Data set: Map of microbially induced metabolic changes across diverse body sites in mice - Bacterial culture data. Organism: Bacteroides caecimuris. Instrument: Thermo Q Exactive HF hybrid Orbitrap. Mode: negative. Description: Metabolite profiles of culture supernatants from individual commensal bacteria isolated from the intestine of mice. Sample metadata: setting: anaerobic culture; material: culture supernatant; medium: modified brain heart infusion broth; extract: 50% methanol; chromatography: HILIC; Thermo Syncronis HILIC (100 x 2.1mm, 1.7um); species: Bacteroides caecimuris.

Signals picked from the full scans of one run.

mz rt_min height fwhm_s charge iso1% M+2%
127.637 4.69 1.6e4 7 - - -
243.930 4.69 1.4e4 6 - - -
517.228 4.69 1.4e4 2 - - -
124.987 4.69 1.3e4 9 - - -
272.956 4.69 1.3e4 10 - - -
263.079 4.70 9.9e4 5 - - -
318.736 4.70 9.2e4 8 - - -
100.040 4.70 7.3e4 5 - - -
382.045 4.70 7.2e4 5 - - -
512.208 4.70 5.8e4 4 - - -
228.100 4.70 5.7e4 5 - - -
295.090 4.70 5.0e4 5 - - -
228.959 4.70 5.0e4 10 - - -
420.143 4.70 4.8e4 4 - - -
85.999 4.70 3.7e4 10 - - -
186.045 4.70 3.7e4 14 - - -
395.130 4.70 3.4e4 8 - - -
121.029 4.70 3.4e4 9 - - -
226.801 4.70 3.4e4 9 - - -
287.123 4.70 3.2e4 5 - - -
346.972 4.70 3.2e4 9 - - -
277.072 4.70 3.0e4 8 - - -
456.069 4.70 2.7e4 5 - - -
283.978 4.70 2.7e4 8 - - -
294.129 4.70 2.4e4 10 - - -
189.040 4.70 2.4e4 5 - - -
228.962 4.70 2.4e4 10 - - -
245.982 4.70 2.3e4 9 - - -
328.983 4.70 2.3e4 5 - - -
226.799 4.70 2.3e4 6 - - -
321.172 4.70 2.2e4 6 - - -
456.209 4.70 2.2e4 4 - - -
188.941 4.70 2.1e4 7 - - -
329.041 4.70 2.0e4 6 - - -
368.030 4.70 1.9e4 4 - - -
343.124 4.70 1.8e4 5 - - -
318.998 4.70 1.8e4 7 - - -
328.054 4.70 1.7e4 5 - - -
419.155 4.70 1.7e4 4 - - -
217.930 4.70 1.5e4 18 - - -
554.129 4.70 1.5e4 3 - - -
128.417 4.70 1.5e4 6 - - -
128.434 4.70 1.4e4 8 - - -
286.880 4.70 1.4e4 17 - - -
194.962 4.70 1.4e4 6 - - -
280.983 4.70 1.4e4 7 - - -
225.965 4.70 1.3e4 3 - - -
183.113 4.71 1.1e5 4 - - -
355.014 4.71 7.5e4 5 - - -
360.176 4.71 7.4e4 7 - - -
232.931 4.71 7.1e4 10 1 17 -
477.194 4.71 6.7e4 4 1 32 -
164.011 4.71 6.1e4 10 - - -
394.100 4.71 4.4e4 5 - - -
265.076 4.71 3.1e4 5 - - -
307.059 4.71 2.5e4 4 - - -
529.150 4.71 2.4e4 4 - - -
396.011 4.71 2.3e4 11 - - -
357.142 4.71 2.3e4 4 - - -
339.998 4.71 2.1e4 4 - - -
459.244 4.71 2.1e4 4 - - -
269.962 4.71 2.0e4 10 - - -
390.868 4.71 1.9e4 63 - - -
322.025 4.71 1.9e4 4 - - -
210.957 4.71 1.7e4 9 - - -
538.135 4.71 1.6e4 4 - - -
317.134 4.71 1.6e4 6 - - -
610.155 4.71 1.6e4 3 - - -
348.969 4.71 1.4e4 7 - - -
407.165 4.71 1.3e4 6 - - -
293.141 4.72 5.3e4 3 - - -
539.106 4.72 4.9e4 4 - - -
310.996 4.72 4.6e4 10 - - -
245.061 4.72 3.8e4 9 - - -
511.087 4.72 3.3e4 5 - - -
229.936 4.72 3.3e4 10 - - -
201.039 4.72 3.0e4 5 - - -
334.100 4.72 2.8e4 5 - - -
174.040 4.72 2.6e4 10 - - -
505.192 4.72 2.4e4 3 - - -
127.648 4.72 2.3e4 7 - - -
412.019 4.72 2.3e4 7 - - -
128.423 4.72 2.2e4 12 - - -
214.015 4.72 2.0e4 13 - - -
156.029 4.72 1.9e4 4 - - -
127.685 4.72 1.6e4 10 - - -
227.936 4.72 1.6e4 4 - - -
82.029 4.72 1.6e4 10 - - -
157.930 4.72 1.5e4 8 - - -
128.386 4.72 1.4e4 10 - - -
430.082 4.73 5.3e4 7 - - -
191.030 4.73 4.9e4 9 - - -
317.116 4.73 4.1e4 4 - - -
265.110 4.73 4.0e4 3 - - -
260.112 4.73 3.8e4 9 - - -
375.129 4.73 3.2e4 4 - - -
246.087 4.73 3.1e4 4 - - -
267.952 4.73 2.0e4 14 - - -
439.066 4.73 1.4e4 5 - - -
166.022 4.73 1.3e4 7 - - -
265.146 4.73 1.3e4 10 - - -
285.061 4.73 1.3e4 5 - - -
63.992 4.73 1.3e4 14 - - -
71.014 4.74 7.2e4 11 - - -
220.027 4.74 1.6e4 4 - - -
446.056 4.74 1.5e4 8 - - -
88.988 4.74 1.4e4 36 - - -
128.044 4.75 6.6e4 4 - - -
374.170 4.75 5.6e4 4 1 19 -
148.952 4.75 5.3e4 9 - - -
249.054 4.75 4.0e4 4 1 25 -
264.053 4.75 3.9e4 6 - - -
96.960 4.75 2.6e4 12 - - -
227.066 4.75 2.6e4 6 - - -
606.319 4.75 2.3e4 3 - - -
411.223 4.75 2.3e4 10 - - -
166.008 4.75 1.9e4 10 - - -
340.077 4.75 1.8e4 4 - - -
124.954 4.75 1.6e4 10 - - -
199.108 4.75 1.6e4 5 - - -
359.144 4.75 1.5e4 4 - - -
124.991 4.75 1.4e4 5 - - -
362.156 4.75 1.3e4 4 - - -
357.001 4.76 1.0e5 10 1 15 -
213.123 4.76 8.6e4 13 1 14 -
273.964 4.76 8.2e4 17 - - -
235.032 4.76 7.4e4 16 - - -
261.958 4.76 7.3e4 5 - - -
128.025 4.76 5.4e4 6 - - -
211.996 4.76 4.2e4 18 - - -
228.986 4.76 3.7e4 14 - - -
233.971 4.76 3.1e4 4 - - -
225.965 4.76 2.6e4 5 - - -
252.070 4.76 2.1e4 3 - - -
503.212 4.76 2.1e4 4 - - -
305.113 4.76 1.6e4 3 - - -
336.949 4.76 1.2e4 16 - - -
425.239 4.77 8.6e4 6 1 26 -
372.158 4.77 4.4e4 4 - - -
170.023 4.77 4.1e4 5 - - -
224.078 4.77 4.0e4 4 - - -
422.170 4.77 4.0e4 4 - - -
423.223 4.77 3.7e4 5 - - -
180.052 4.77 3.7e4 6 - - -
219.062 4.77 3.6e4 6 - - -
187.990 4.77 3.5e4 16 - - -
312.996 4.77 3.5e4 10 - - -
128.234 4.77 2.7e4 10 - - -
347.045 4.77 2.3e4 12 - - -
415.136 4.77 2.0e4 9 - - -
437.165 4.77 1.8e4 2 - - -
92.007 4.77 1.4e4 6 - - -
269.939 4.77 1.3e4 9 - - -
172.020 4.77 1.2e4 3 - - -
435.153 4.77 1.2e4 3 - - -
185.993 4.78 8.3e4 18 - - -
128.047 4.78 3.0e4 6 - - -
107.036 4.78 2.4e4 5 - - -
245.113 4.78 2.2e4 7 - - -
190.071 4.79 3.7e4 6 - - -
295.946 4.79 2.8e4 18 - - -
165.990 4.79 2.5e4 14 - - -
364.036 4.80 1.9e4 12 - - -
358.142 4.81 2.8e4 4 - - -
271.985 4.81 2.5e4 10 - - -
185.948 4.81 1.9e4 4 - - -
373.123 4.81 1.7e4 4 - - -
243.134 4.81 1.7e4 10 - - -
248.039 4.81 1.6e4 3 - - -
212.001 4.81 1.3e4 3 - - -
280.925 4.81 1.2e4 8 - - -
242.051 4.81 1.2e4 7 - - -
338.170 4.82 7.0e4 6 1 21 -
256.118 4.82 6.8e4 12 - - -
388.186 4.82 4.6e4 5 1 18 -
89.009 4.82 2.3e4 11 - - -
312.975 4.82 1.8e4 17 - - -
231.955 4.82 1.5e4 11 - - -
451.181 4.82 1.4e4 3 - - -
289.878 4.82 1.3e4 14 - - -
256.022 4.82 1.2e4 14 - - -
110.975 4.83 5.7e4 6 - - -
229.959 4.83 3.2e4 17 - - -
144.991 4.83 2.1e4 3 - - -
240.048 4.85 9.0e4 13 - - -
292.869 4.85 6.1e4 20 - - -
290.954 4.85 3.1e4 9 - - -
248.921 4.85 2.9e4 16 - - -
185.948 4.85 2.6e4 3 - - -
311.882 4.85 1.7e4 17 - - -
289.742 4.85 1.3e4 9 - - -
347.093 4.86 1.0e5 16 - - -
224.826 4.86 4.9e4 6 - - -
130.014 4.86 4.2e4 6 - - -
101.980 4.86 4.2e4 9 - - -
129.975 4.86 3.8e4 8 - - -
369.114 4.86 3.7e4 49 - - -
441.197 4.86 3.3e4 7 1 24 -
207.918 4.86 2.7e4 9 - - -
226.823 4.86 2.0e4 6 - - -
